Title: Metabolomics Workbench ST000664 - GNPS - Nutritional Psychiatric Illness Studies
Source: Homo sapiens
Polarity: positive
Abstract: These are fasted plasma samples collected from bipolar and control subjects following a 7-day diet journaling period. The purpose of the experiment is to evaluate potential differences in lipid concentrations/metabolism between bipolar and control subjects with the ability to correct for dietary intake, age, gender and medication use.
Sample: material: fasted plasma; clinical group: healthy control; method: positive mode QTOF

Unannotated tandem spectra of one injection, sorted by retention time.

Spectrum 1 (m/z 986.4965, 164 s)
m/z;intensidade
581.241;10.7
582.247;7.9
637.303;80.3
638.309;100.0
639.306;94.8
654.329;26.0
655.332;50.2
656.333;54.2
682.362;43.0
821.422;7.8

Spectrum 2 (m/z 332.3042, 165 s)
m/z;intensidade
57.072;6.1
71.086;5.8
95.087;4.2
239.236;4.9
240.240;29.2
258.253;6.0
314.277;100.0

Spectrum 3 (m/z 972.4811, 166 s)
m/z;intensidade
581.247;14.3
637.306;100.0
654.334;27.4
972.486;19.3

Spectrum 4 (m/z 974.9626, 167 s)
m/z;intensidade
581.248;25.6
637.309;100.0
638.303;11.1
640.306;6.8
640.318;4.3
644.324;4.9
654.336;18.9
656.333;3.3
659.288;77.7
974.972;61.2

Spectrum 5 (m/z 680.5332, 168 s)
m/z;intensidade
313.274;60.1
314.275;55.3
315.281;46.6
331.285;78.1
332.287;100.0
333.288;68.6
349.316;68.8
350.258;46.5
350.320;40.5
515.397;52.6

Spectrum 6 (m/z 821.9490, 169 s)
m/z;intensidade
491.357;5.7
525.175;3.9
581.245;18.9
637.306;80.3
654.331;8.6
654.353;4.3
656.811;25.3
659.285;100.0
660.292;3.6

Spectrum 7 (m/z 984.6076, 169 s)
m/z;intensidade
581.241;10.4
637.304;100.0
654.330;49.7
984.606;4.6

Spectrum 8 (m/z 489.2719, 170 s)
m/z;intensidade
295.194;59.7
313.205;14.6
369.231;9.8
429.252;100.0
447.262;3.5

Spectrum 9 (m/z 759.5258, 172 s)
m/z;intensidade
184.070;3.7
295.195;22.6
313.204;6.8
369.229;9.5
387.239;4.2
429.252;100.0
607.471;7.6
625.475;10.2
699.509;35.1
759.529;88.0

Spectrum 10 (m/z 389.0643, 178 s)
m/z;intensidade
116.968;26.5
134.978;4.0
195.035;100.0
371.054;23.6
389.066;8.5

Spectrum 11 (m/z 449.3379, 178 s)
m/z;intensidade
59.063;100.0
116.969;3.3
195.039;10.8
414.350;6.3
449.336;84.1

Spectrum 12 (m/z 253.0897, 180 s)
m/z;intensidade
59.062;47.0
116.968;76.6
134.979;6.8
152.989;3.0
195.036;100.0
253.090;8.5

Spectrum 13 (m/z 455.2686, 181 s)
m/z;intensidade
321.214;100.0
335.227;3.8
339.223;16.6
395.249;24.3
413.257;4.0
455.269;55.9

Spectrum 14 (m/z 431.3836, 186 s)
m/z;intensidade
81.072;6.1
116.967;12.9
131.084;6.1
173.131;8.8
195.036;21.4
228.197;18.4
237.084;51.2
244.193;23.9
321.211;6.7
431.385;100.0

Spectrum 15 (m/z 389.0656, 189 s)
m/z;intensidade
116.967;27.4
134.978;4.3
195.035;100.0
371.052;23.3
389.066;5.7

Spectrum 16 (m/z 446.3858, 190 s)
m/z;intensidade
59.063;55.7
60.068;12.1
113.058;4.4
165.088;6.2
281.251;13.9
446.385;100.0

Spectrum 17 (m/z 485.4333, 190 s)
m/z;intensidade
83.087;4.7
100.113;45.3
485.430;100.0

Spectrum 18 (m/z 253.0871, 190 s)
m/z;intensidade
59.063;42.6
116.968;67.1
134.978;6.8
195.036;100.0
253.089;9.4

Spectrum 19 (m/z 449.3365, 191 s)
m/z;intensidade
59.063;100.0
104.989;14.0
195.042;8.2
255.001;6.2
367.279;22.4
432.353;12.2
449.339;85.4

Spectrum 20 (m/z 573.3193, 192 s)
m/z;intensidade
119.085;13.8
133.061;5.5
133.099;10.9
161.132;52.0
195.037;15.3
217.018;57.9
379.297;6.1
411.180;5.9
556.446;11.0
573.320;100.0

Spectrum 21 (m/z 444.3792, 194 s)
m/z;intensidade
59.062;65.2
100.112;8.9
309.209;12.0
310.213;17.8
323.222;9.8
324.228;58.2
341.237;5.9
342.239;15.4
384.249;17.2
444.378;100.0

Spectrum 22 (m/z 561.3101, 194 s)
m/z;intensidade
217.018;100.0
367.281;12.6
561.312;26.5

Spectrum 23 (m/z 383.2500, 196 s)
m/z;intensidade
323.225;100.0
341.238;16.1
383.254;27.9

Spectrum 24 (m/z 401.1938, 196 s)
m/z;intensidade
289.071;14.9
301.146;0.9
323.225;11.6
341.097;2.3
341.241;3.7
401.193;100.0

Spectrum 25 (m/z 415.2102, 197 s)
m/z;intensidade
119.086;5.8
135.079;2.3
217.022;1.5
295.008;3.4
303.087;3.4
415.210;100.0

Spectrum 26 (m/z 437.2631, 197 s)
m/z;intensidade
59.061;100.0
59.070;23.0
195.031;25.0

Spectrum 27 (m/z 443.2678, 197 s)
m/z;intensidade
309.211;40.8
323.225;100.0
324.234;4.4
327.221;14.0
341.231;12.9
341.243;7.5
383.248;29.1
443.264;55.2

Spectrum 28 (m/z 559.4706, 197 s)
m/z;intensidade
161.139;1.4
195.030;1.5
215.000;1.6
215.061;1.1
445.977;3.1
475.378;3.2
499.289;2.4
541.196;1.7
541.478;1.7
559.475;100.0

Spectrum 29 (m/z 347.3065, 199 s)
m/z;intensidade
195.033;23.6
237.084;10.4
272.257;27.9
287.215;34.4
329.297;100.0
330.213;18.4

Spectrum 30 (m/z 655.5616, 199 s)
m/z;intensidade
59.061;3.1
393.087;4.0
581.251;6.1
582.221;4.9
582.249;36.7
638.306;100.0
638.495;3.8
655.569;37.4

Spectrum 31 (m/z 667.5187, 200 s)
m/z;intensidade
309.208;22.8
323.225;51.9
327.219;5.9
341.237;11.6
383.248;9.3
607.240;3.3
607.494;52.3
625.507;5.9
649.517;3.8
667.518;100.0

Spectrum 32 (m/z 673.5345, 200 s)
m/z;intensidade
329.242;100.0
367.283;22.5
673.542;55.5

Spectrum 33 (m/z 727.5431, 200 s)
m/z;intensidade
309.212;23.4
323.225;19.8
341.237;10.8
383.250;16.3
401.263;4.4
443.269;27.6
607.492;30.8
667.517;100.0
685.527;3.5
727.535;5.0

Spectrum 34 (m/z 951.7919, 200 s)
m/z;intensidade
309.210;6.4
323.224;4.0
327.223;3.1
341.237;3.2
607.491;14.3
667.515;100.0
667.569;4.5
891.768;12.4

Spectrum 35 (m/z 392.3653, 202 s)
m/z;intensidade
59.063;100.0
149.023;71.2
150.027;35.8
167.035;14.4
168.035;4.0
204.197;5.7
234.204;20.3
280.165;7.5
351.306;16.3
392.362;39.0

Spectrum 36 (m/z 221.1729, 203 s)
m/z;intensidade
59.062;100.0
82.995;28.5
101.011;99.4
118.985;41.2
143.018;28.0
143.033;46.7
143.058;74.7
161.033;39.6
161.099;59.5
162.004;29.8

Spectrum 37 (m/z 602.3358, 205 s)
m/z;intensidade
217.016;47.8
220.165;15.9
221.173;33.4
249.173;9.5
250.179;50.5
266.172;15.8
362.305;8.2
408.311;62.5
482.214;9.9
602.341;100.0

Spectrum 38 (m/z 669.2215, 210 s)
m/z;intensidade
59.064;27.3
139.122;5.6
184.071;3.2
609.402;5.8
609.433;5.8
669.225;100.0

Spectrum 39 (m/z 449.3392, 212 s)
m/z;intensidade
59.062;76.3
195.036;7.8
279.231;3.7
342.311;5.5
407.269;4.5
414.330;12.5
431.005;3.5
432.336;11.4
432.360;7.0
449.340;100.0

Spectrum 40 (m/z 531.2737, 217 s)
m/z;intensidade
119.085;52.6
133.064;12.9
195.035;3.6
235.158;4.7
243.102;4.4
263.130;5.3
307.116;2.4
397.201;11.7
411.178;5.3
531.272;100.0

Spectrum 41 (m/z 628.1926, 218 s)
m/z;intensidade
223.064;25.8
267.003;14.7
281.054;15.9
341.017;15.1
355.071;84.1
371.101;100.0
429.097;13.2
445.118;24.0
593.150;13.5
628.196;55.7

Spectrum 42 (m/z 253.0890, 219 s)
m/z;intensidade
59.063;38.1
116.968;57.1
134.978;4.7
195.036;100.0
253.086;10.5

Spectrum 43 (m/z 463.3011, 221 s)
m/z;intensidade
104.993;8.8
329.248;5.4
381.297;100.0
403.280;20.7

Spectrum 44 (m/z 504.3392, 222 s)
m/z;intensidade
116.967;15.5
152.979;5.7
195.034;100.0
427.324;3.2
428.362;4.8
487.346;5.1
504.333;13.8

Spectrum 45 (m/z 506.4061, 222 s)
m/z;intensidade
57.037;4.7
187.104;5.5
267.265;20.3
341.303;69.9
355.282;13.5
359.313;39.5
397.329;89.5
471.364;100.0
489.374;35.1
506.409;51.2

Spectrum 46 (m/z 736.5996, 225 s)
m/z;intensidade
341.304;34.7
342.309;47.5
343.311;28.5
359.314;47.8
360.318;75.5
361.321;50.0
376.340;26.0
377.344;42.3
378.289;83.3
557.442;100.0

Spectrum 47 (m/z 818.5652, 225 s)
m/z;intensidade
323.225;12.9
341.235;2.8
397.261;5.1
460.257;60.7
478.267;2.3
755.567;5.2
756.576;2.6
818.564;100.0

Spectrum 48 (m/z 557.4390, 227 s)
m/z;intensidade
131.001;3.3
223.050;5.4
245.158;13.4
323.226;30.2
341.233;5.6
341.302;6.8
378.289;100.0
397.260;3.9
415.275;12.9
557.443;67.4

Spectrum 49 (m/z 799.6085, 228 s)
m/z;intensidade
175.046;5.1
381.296;7.5
399.300;14.3
441.306;100.0
647.549;5.3
665.554;21.9
739.594;80.1
799.616;77.0

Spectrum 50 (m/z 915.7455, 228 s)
m/z;intensidade
378.290;51.5
557.444;100.0
736.595;26.8

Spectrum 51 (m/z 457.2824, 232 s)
m/z;intensidade
323.225;100.0
341.236;20.1
397.262;12.5
457.284;84.6

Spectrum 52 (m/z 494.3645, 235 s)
m/z;intensidade
155.007;4.8
322.346;33.9
340.362;14.5
364.179;1.6
374.276;5.2
420.321;2.8
420.337;1.8
434.294;12.7
476.354;13.8
494.362;100.0

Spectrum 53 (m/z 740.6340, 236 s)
m/z;intensidade
381.297;100.0
382.299;99.0

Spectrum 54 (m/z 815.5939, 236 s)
m/z;intensidade
184.075;4.5
323.224;14.9
397.264;5.7
415.271;7.5
457.283;71.5
663.521;10.7
681.526;7.7
755.520;2.8
755.566;39.2
815.584;100.0

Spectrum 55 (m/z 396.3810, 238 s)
m/z;intensidade
59.062;35.8
101.060;11.6
113.134;8.5
149.024;100.0
249.076;16.4
261.147;11.4
319.299;7.4
336.328;10.5
379.213;36.0
396.386;22.7

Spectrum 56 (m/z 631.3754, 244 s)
m/z;intensidade
59.062;15.4
356.070;18.5
357.069;26.9
358.068;24.1
371.102;9.2
373.100;19.0
374.100;23.9
437.118;16.3
614.168;10.9
631.371;100.0

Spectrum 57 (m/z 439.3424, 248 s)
m/z;intensidade
214.949;1.4
239.152;4.3
240.146;1.4
240.161;4.5
333.311;2.2
351.322;3.4
395.336;1.4
422.351;2.0
422.373;2.0
439.337;100.0

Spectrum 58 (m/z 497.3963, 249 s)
m/z;intensidade
59.064;30.4
184.073;18.9
185.077;5.8
283.179;12.6
284.172;5.7
381.295;10.9
415.278;17.7
480.375;6.0
480.401;7.4
497.393;100.0

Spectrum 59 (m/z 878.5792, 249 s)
m/z;intensidade
415.171;14.6
471.233;15.4
527.300;36.5
583.357;17.0
637.299;22.2
675.349;15.4
693.369;21.4
749.425;26.9
861.536;17.9
878.576;100.0

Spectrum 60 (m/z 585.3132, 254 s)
m/z;intensidade
116.968;8.6
195.036;100.0
585.311;12.4

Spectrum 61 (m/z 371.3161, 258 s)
m/z;intensidade
59.063;79.3
101.060;23.2
116.967;46.5
129.054;73.5
195.038;100.0
259.193;22.9
268.261;22.6
329.003;44.9
354.351;22.9
371.319;85.6

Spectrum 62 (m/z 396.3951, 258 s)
m/z;intensidade
59.062;100.0
71.088;5.3
101.061;5.2
149.023;95.5
216.949;6.9
249.076;14.1
261.152;25.0
379.209;39.7
379.306;12.7
396.393;87.1

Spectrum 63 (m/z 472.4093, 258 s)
m/z;intensidade
59.062;40.4
195.033;9.9
338.248;22.8
351.257;9.9
352.260;38.7
412.026;10.8
413.255;12.0
413.276;37.2
455.236;11.3
472.411;100.0

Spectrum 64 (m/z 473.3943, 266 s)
m/z;intensidade
59.062;100.0
116.967;5.9
195.035;23.9
237.082;8.6
279.092;14.1
413.260;7.6
473.395;99.8

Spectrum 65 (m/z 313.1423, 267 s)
m/z;intensidade
71.087;4.0
91.056;93.1
118.083;8.5
149.023;100.0
205.084;28.2
239.066;13.1
313.146;23.8

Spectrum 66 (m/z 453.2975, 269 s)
m/z;intensidade
59.062;0.8
217.014;1.7
217.024;2.3
217.105;3.1
239.154;1.6
259.063;20.5
393.002;1.0
423.209;2.1
436.368;3.3
453.296;100.0

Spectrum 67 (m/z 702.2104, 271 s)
m/z;intensidade
223.064;16.7
266.997;11.3
281.052;20.9
297.079;11.2
341.015;13.5
355.068;57.0
371.100;54.0
429.093;28.7
445.117;46.5
702.213;100.0

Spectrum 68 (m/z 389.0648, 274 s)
m/z;intensidade
116.968;28.3
134.979;4.2
195.036;100.0
371.056;20.8
389.063;6.8

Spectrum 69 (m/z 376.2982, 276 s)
m/z;intensidade
85.104;1.9
256.959;2.2
267.258;2.2
267.275;8.8
341.257;3.8
341.307;31.2
359.204;5.2
359.314;12.7
372.253;2.6
376.293;100.0

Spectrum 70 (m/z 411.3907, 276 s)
m/z;intensidade
71.085;3.0
74.063;3.9
74.097;7.7
135.111;5.4
149.023;6.0
217.018;100.0
303.304;4.0
321.315;3.7
338.341;41.0
394.232;11.7

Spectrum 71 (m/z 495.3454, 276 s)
m/z;intensidade
225.071;6.4
374.280;8.2
376.283;47.3
376.297;13.7
377.323;8.3
394.287;8.4
394.304;16.9
436.309;100.0
436.327;14.4
437.308;26.7

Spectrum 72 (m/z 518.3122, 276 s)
m/z;intensidade
180.977;21.3
360.325;98.5
360.347;4.3
518.309;100.0

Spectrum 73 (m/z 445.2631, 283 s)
m/z;intensidade
59.062;7.0
164.989;5.3
179.000;10.6
194.995;5.2
195.037;5.0
217.164;3.1
247.067;8.8
383.312;3.6
427.251;100.0

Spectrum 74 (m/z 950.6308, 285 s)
m/z;intensidade
259.170;18.7
691.348;6.9
709.354;12.5
747.409;5.8
765.418;11.1
803.476;7.2
821.481;10.0
859.536;5.6
915.595;5.0
950.633;100.0

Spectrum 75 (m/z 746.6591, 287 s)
m/z;intensidade
125.107;20.3
184.073;22.2
360.324;44.8
409.324;100.0
621.295;4.0

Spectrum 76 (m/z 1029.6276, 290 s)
m/z;intensidade
621.312;8.4
622.315;10.8
639.340;4.3
643.293;100.0
1029.631;38.9

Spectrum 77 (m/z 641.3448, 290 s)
m/z;intensidade
511.189;9.6
512.192;14.9
567.255;5.2
568.257;13.7
623.315;5.8
624.320;100.0
641.345;15.7

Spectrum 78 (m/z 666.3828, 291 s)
m/z;intensidade
509.187;12.1
565.248;8.3
621.310;100.0

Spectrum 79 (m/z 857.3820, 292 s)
m/z;intensidade
195.035;20.4
237.083;100.0
643.303;3.8
857.392;39.6

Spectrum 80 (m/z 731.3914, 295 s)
m/z;intensidade
111.092;66.6
184.072;6.7
643.294;2.8
731.395;100.0

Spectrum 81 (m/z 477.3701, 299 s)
m/z;intensidade
59.062;73.1
442.332;2.4
445.373;2.4
460.295;5.1
477.371;100.0

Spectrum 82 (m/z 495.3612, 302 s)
m/z;intensidade
123.046;3.8
125.060;17.5
139.075;6.1
141.053;4.1
151.076;4.3
153.056;37.5
169.050;22.6
177.094;6.9
390.976;17.1
419.355;100.0

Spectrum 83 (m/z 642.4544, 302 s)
m/z;intensidade
105.071;12.1
385.295;6.5
505.354;6.5
625.409;100.0

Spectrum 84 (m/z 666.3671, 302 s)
m/z;intensidade
509.185;12.8
565.247;4.1
621.309;79.8
649.329;4.5
666.365;100.0

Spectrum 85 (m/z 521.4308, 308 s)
m/z;intensidade
59.062;32.9
195.039;15.1
403.358;4.8
407.349;3.6
417.158;8.6
427.363;3.7
503.406;12.2
504.308;5.4
504.397;5.4
521.430;100.0

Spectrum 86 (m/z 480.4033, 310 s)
m/z;intensidade
69.071;5.3
139.074;6.2
174.151;7.7
281.054;5.9
289.289;4.8
307.299;6.2
427.376;9.6
445.368;100.0
463.377;33.8
480.400;98.3

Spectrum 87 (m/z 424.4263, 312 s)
m/z;intensidade
59.062;100.0
133.087;4.7
239.148;4.9
407.340;9.5
424.423;90.5

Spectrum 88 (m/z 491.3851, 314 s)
m/z;intensidade
59.063;100.0
195.037;19.2
196.045;4.8
491.390;15.2

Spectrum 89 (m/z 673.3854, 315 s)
m/z;intensidade
184.072;100.0
195.036;6.2

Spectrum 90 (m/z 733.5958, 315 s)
m/z;intensidade
184.073;31.3
675.544;100.0
733.597;13.0

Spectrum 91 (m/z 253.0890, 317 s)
m/z;intensidade
59.063;45.2
116.968;65.0
134.979;5.9
195.036;100.0
253.090;9.9

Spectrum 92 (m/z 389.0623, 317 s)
m/z;intensidade
116.968;26.1
134.979;4.3
195.036;100.0
371.054;19.3
389.064;7.4

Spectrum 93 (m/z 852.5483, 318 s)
m/z;intensidade
575.503;100.0
835.534;16.5

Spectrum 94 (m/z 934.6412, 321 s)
m/z;intensidade
471.237;9.5
527.300;16.5
581.238;9.9
637.300;13.9
675.352;8.6
693.363;19.6
731.415;13.4
749.426;30.4
805.488;10.0
934.640;100.0

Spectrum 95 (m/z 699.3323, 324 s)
m/z;intensidade
184.074;33.7
515.463;22.2
516.464;22.6
516.474;15.9
638.446;36.3
640.458;61.2
654.442;20.0
675.531;20.4
675.551;25.9
697.524;100.0

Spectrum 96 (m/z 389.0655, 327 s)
m/z;intensidade
116.968;27.4
134.978;3.9
195.036;100.0
371.056;18.7
389.064;8.3

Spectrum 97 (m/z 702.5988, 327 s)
m/z;intensidade
184.074;100.0
185.076;18.2
684.552;3.7

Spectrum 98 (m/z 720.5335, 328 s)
m/z;intensidade
184.072;15.7
262.257;6.8
280.266;4.5
461.796;3.8
500.484;17.7
518.486;12.1
617.404;6.6
654.419;5.7
691.006;4.7
720.532;100.0

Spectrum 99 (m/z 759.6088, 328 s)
m/z;intensidade
184.073;48.6
701.558;100.0

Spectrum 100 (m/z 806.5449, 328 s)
m/z;intensidade
184.073;89.6
537.365;9.5
541.482;9.5
661.468;100.0
664.451;8.4
706.460;28.2
723.546;11.0
724.548;81.8
747.502;8.9
760.545;13.5

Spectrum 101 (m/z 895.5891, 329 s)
m/z;intensidade
184.073;17.0
701.557;100.0
723.540;3.0
895.576;18.5

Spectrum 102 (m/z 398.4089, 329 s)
m/z;intensidade
59.063;100.0
338.968;3.5
340.358;23.3
381.335;5.1
398.413;39.9

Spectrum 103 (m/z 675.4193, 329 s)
m/z;intensidade
184.073;88.4
657.535;3.4
675.423;100.0

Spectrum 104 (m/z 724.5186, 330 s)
m/z;intensidade
540.475;12.7
541.477;51.3
664.466;11.2
665.469;100.0

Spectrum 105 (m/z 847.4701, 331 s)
m/z;intensidade
116.969;4.0
195.037;79.0
723.553;2.4
847.477;100.0

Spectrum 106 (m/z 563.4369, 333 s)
m/z;intensidade
59.066;1.7
165.091;2.8
195.037;15.2
431.386;27.1
563.432;100.0

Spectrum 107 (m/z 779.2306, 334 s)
m/z;intensidade
184.073;100.0
185.078;12.3
356.071;6.5
357.074;5.1
371.103;5.6
372.104;9.4
373.099;5.3
431.085;3.5
447.118;4.5
779.228;48.1

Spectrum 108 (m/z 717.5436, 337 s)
m/z;intensidade
184.072;23.6
528.487;21.3
540.482;20.6
652.459;11.6
652.491;13.2
664.464;12.8
699.543;10.4
711.529;36.9
711.556;20.4
717.535;100.0

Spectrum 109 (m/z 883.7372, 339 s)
m/z;intensidade
184.074;21.8
437.362;15.5
469.328;22.0
469.362;29.6
689.558;100.0
883.731;8.2

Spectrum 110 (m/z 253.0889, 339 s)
m/z;intensidade
59.063;42.5
116.968;64.0
134.978;5.5
195.037;100.0

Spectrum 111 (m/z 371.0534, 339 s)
m/z;intensidade
59.063;11.0
116.968;34.8
134.981;9.8
184.860;8.9
195.036;68.6
268.268;10.7
268.931;7.8
329.001;7.5
353.037;6.7
371.054;100.0

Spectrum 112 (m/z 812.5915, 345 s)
m/z;intensidade
184.073;14.3
627.534;3.9
754.535;100.0
812.596;36.1

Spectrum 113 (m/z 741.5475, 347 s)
m/z;intensidade
184.070;8.3
552.513;3.0
558.465;4.3
558.493;13.6
682.480;11.3
682.501;4.6
693.443;11.8
730.514;2.4
730.543;23.9
741.549;100.0

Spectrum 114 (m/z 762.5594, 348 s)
m/z;intensidade
184.073;13.8
577.520;4.2
621.486;26.7
704.518;5.4
762.554;100.0

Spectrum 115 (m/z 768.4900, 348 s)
m/z;intensidade
162.958;6.0
184.073;92.9
579.511;13.4
709.424;51.0
733.503;6.1
733.518;4.9
752.529;3.7
766.056;5.0
768.487;100.0

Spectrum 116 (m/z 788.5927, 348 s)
m/z;intensidade
184.073;12.2
730.537;100.0
788.592;22.1

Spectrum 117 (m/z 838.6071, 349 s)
m/z;intensidade
184.073;11.4
753.525;5.4
780.554;100.0
838.608;18.4

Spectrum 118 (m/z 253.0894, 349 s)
m/z;intensidade
59.063;45.6
116.968;65.7
134.979;5.8
195.037;100.0
253.091;8.9
